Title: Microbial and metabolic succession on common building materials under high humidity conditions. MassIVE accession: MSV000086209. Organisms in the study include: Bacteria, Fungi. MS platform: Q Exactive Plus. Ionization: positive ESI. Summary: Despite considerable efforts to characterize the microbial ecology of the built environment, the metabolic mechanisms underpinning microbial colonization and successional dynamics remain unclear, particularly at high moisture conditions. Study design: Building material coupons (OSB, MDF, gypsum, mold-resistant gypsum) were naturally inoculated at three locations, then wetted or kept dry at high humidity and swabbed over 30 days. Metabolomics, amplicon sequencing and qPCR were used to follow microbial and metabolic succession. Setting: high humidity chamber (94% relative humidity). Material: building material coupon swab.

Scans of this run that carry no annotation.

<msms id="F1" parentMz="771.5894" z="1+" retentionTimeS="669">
<x>75.0266 93.0369 117.0731 149.0447 167.0554 286.2186 304.2298 328.2651 360.2370 361.2390</x>
<relInt>0.20 0.08 0.07 0.33 0.17 0.08 0.12 0.08 1.00 0.12</relInt>
</msms>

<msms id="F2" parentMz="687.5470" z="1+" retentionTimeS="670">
<x>75.0265 93.0369 95.0860 101.0404 117.0729 157.0659 304.2299 313.2727 318.2451 413.3070</x>
<relInt>1.00 0.26 0.08 0.19 0.37 0.22 0.12 0.09 0.11 0.14</relInt>
</msms>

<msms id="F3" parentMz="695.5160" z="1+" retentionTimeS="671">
<x>75.0267 93.0370 167.0549 252.1933 259.3200 304.2303 360.2356 466.3133 471.8195 695.5154</x>
<relInt>0.08 0.04 0.06 0.04 0.04 0.06 0.08 0.37 0.04 1.00</relInt>
</msms>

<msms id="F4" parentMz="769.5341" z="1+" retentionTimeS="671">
<x>75.0265 223.0629 227.9955 256.2343 331.2308 349.0901 540.3289 541.3376 606.6425 769.5327</x>
<relInt>0.11 0.08 0.07 0.06 0.07 0.08 0.77 0.13 0.07 1.00</relInt>
</msms>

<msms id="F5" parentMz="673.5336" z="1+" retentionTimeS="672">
<x>75.0266 93.0369 117.0730 149.0446 286.2188 287.2198 304.2293 305.2318 328.2651 360.2370</x>
<relInt>1.00 0.29 0.41 0.03 0.15 0.02 0.25 0.02 0.12 0.08</relInt>
</msms>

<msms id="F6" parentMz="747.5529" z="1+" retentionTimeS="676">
<x>75.0266 93.0369 117.0730 223.0630 225.0426 286.2188 304.2294 305.2319 328.2655 360.2369</x>
<relInt>1.00 0.32 0.42 0.06 0.04 0.12 0.24 0.02 0.11 0.05</relInt>
</msms>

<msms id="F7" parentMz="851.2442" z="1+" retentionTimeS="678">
<x>73.0473 91.0577 149.0445 223.0630 268.9777 281.0502 285.0090 299.0608 355.0682 359.0269</x>
<relInt>0.91 0.33 0.27 0.30 0.31 0.27 0.73 0.58 1.00 0.62</relInt>
</msms>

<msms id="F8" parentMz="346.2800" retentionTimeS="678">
<x>75.0266 76.0262 93.0369 117.0729 230.2109 242.2290 286.2188 287.2213 304.2292 305.2317</x>
<relInt>1.00 0.03 0.29 0.33 0.06 0.03 0.53 0.08 0.80 0.12</relInt>
</msms>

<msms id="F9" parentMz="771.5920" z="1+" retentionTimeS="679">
<x>75.0266 93.0368 117.0730 149.0446 167.0550 286.2185 304.2291 328.2651 360.2369 361.2389</x>
<relInt>0.19 0.06 0.07 0.31 0.18 0.08 0.09 0.09 1.00 0.11</relInt>
</msms>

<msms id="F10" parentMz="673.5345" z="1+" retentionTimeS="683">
<x>75.0266 76.0261 93.0369 117.0730 149.0446 286.2189 304.2291 305.2313 328.2647 360.2365</x>
<relInt>1.00 0.02 0.28 0.41 0.03 0.15 0.23 0.03 0.12 0.08</relInt>
</msms>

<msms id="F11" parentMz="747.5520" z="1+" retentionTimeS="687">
<x>75.0265 93.0369 117.0729 223.0631 225.0420 286.2189 304.2290 305.2321 328.2649 360.2366</x>
<relInt>1.00 0.28 0.44 0.09 0.03 0.14 0.22 0.03 0.11 0.06</relInt>
</msms>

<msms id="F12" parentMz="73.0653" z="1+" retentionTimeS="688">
<x>61.2110 68.4784 73.0651</x>
<relInt>0.22 0.32 1.00</relInt>
</msms>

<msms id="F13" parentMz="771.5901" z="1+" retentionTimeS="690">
<x>75.0266 93.0370 117.0732 149.0446 167.0552 286.2196 304.2303 328.2654 360.2366 361.2390</x>
<relInt>0.19 0.07 0.08 0.33 0.20 0.06 0.13 0.07 1.00 0.09</relInt>
</msms>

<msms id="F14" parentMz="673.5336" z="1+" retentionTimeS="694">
<x>75.0266 76.0260 93.0369 117.0730 149.0447 286.2188 304.2292 305.2325 328.2650 360.2376</x>
<relInt>1.00 0.02 0.27 0.40 0.03 0.14 0.22 0.02 0.10 0.08</relInt>
</msms>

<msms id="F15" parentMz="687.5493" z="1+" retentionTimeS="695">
<x>75.0266 93.0369 117.0729 286.2205 300.2318 304.2294 318.2448 328.2661 342.2793 374.2542</x>
<relInt>1.00 0.31 0.36 0.05 0.04 0.13 0.13 0.06 0.03 0.05</relInt>
</msms>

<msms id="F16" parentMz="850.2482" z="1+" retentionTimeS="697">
<x>73.0474 91.0578 149.0447 223.0632 268.9777 281.0512 285.0092 299.0609 355.0687 359.0271</x>
<relInt>0.82 0.36 0.29 0.29 0.36 0.28 0.73 0.55 1.00 0.61</relInt>
</msms>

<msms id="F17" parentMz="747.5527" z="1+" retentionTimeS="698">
<x>75.0266 93.0369 117.0730 223.0630 225.0426 286.2187 304.2293 305.2316 328.2654 360.2365</x>
<relInt>1.00 0.30 0.43 0.07 0.05 0.13 0.24 0.03 0.12 0.06</relInt>
</msms>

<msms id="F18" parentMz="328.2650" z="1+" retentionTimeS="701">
<x>75.0266 93.0369 117.0731 186.2217 279.1602 286.2170 304.2292 313.2729 314.2756 328.2656</x>
<relInt>0.54 0.10 0.17 0.12 0.03 0.16 0.23 0.19 0.04 1.00</relInt>
</msms>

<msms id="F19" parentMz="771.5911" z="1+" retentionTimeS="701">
<x>75.0266 93.0371 117.0734 149.0445 167.0550 286.2187 304.2282 328.2656 360.2365 361.2406</x>
<relInt>0.24 0.06 0.08 0.34 0.15 0.07 0.09 0.09 1.00 0.11</relInt>
</msms>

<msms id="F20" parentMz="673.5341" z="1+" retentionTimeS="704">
<x>75.0265 76.0260 93.0369 117.0729 149.0446 286.2189 304.2292 305.2314 328.2649 360.2370</x>
<relInt>1.00 0.03 0.28 0.42 0.02 0.14 0.25 0.03 0.11 0.06</relInt>
</msms>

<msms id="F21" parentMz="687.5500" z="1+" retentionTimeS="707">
<x>75.0266 93.0369 117.0730 149.0451 286.2196 300.2354 304.2288 318.2435 328.2656 342.2809</x>
<relInt>1.00 0.27 0.39 0.02 0.05 0.07 0.12 0.10 0.06 0.03</relInt>
</msms>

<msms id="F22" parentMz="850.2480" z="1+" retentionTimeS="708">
<x>73.0473 91.0578 223.0632 268.9766 281.0520 285.0081 299.0609 341.0182 355.0691 359.0267</x>
<relInt>0.83 0.31 0.30 0.39 0.25 0.77 0.51 0.27 1.00 0.76</relInt>
</msms>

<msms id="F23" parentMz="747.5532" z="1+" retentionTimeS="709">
<x>75.0266 93.0370 117.0731 223.0633 225.0426 286.2190 304.2295 305.2328 328.2655 360.2367</x>
<relInt>1.00 0.29 0.44 0.08 0.04 0.14 0.24 0.02 0.11 0.05</relInt>
</msms>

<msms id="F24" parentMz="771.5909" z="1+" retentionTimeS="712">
<x>75.0266 93.0368 117.0730 149.0446 167.0551 286.2191 304.2295 328.2663 360.2369 361.2374</x>
<relInt>0.20 0.07 0.08 0.30 0.17 0.06 0.09 0.10 1.00 0.11</relInt>
</msms>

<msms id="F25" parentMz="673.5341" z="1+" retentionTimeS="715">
<x>75.0266 76.0261 93.0369 117.0730 149.0444 286.2190 304.2292 305.2325 328.2652 360.2368</x>
<relInt>1.00 0.02 0.27 0.40 0.02 0.13 0.24 0.02 0.11 0.06</relInt>
</msms>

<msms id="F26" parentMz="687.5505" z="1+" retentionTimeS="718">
<x>75.0266 93.0370 117.0731 286.2207 304.2295 318.2443 328.2617 332.3177 342.2827 374.2553</x>
<relInt>1.00 0.26 0.43 0.09 0.13 0.14 0.03 0.03 0.07 0.04</relInt>
</msms>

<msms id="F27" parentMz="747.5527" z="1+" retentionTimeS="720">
<x>75.0266 76.0262 93.0369 117.0730 223.0633 225.0423 286.2188 304.2292 328.2649 360.2370</x>
<relInt>1.00 0.02 0.30 0.42 0.08 0.04 0.13 0.25 0.13 0.05</relInt>
</msms>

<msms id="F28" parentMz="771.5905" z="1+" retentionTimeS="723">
<x>75.0265 93.0369 117.0730 149.0446 167.0551 286.2195 304.2299 328.2656 360.2370 361.2376</x>
<relInt>0.20 0.06 0.06 0.32 0.16 0.07 0.10 0.08 1.00 0.10</relInt>
</msms>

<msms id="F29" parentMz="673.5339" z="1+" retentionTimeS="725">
<x>75.0265 76.0259 93.0368 117.0728 149.0443 286.2185 304.2290 305.2329 328.2651 360.2364</x>
<relInt>1.00 0.02 0.27 0.43 0.02 0.13 0.24 0.03 0.10 0.06</relInt>
</msms>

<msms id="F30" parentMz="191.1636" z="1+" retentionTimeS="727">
<x>52.8303 54.2253 59.0499 67.5561 82.8548 104.5884 119.0494 151.0250</x>
<relInt>0.09 0.08 0.23 0.09 0.09 0.10 1.00 0.26</relInt>
</msms>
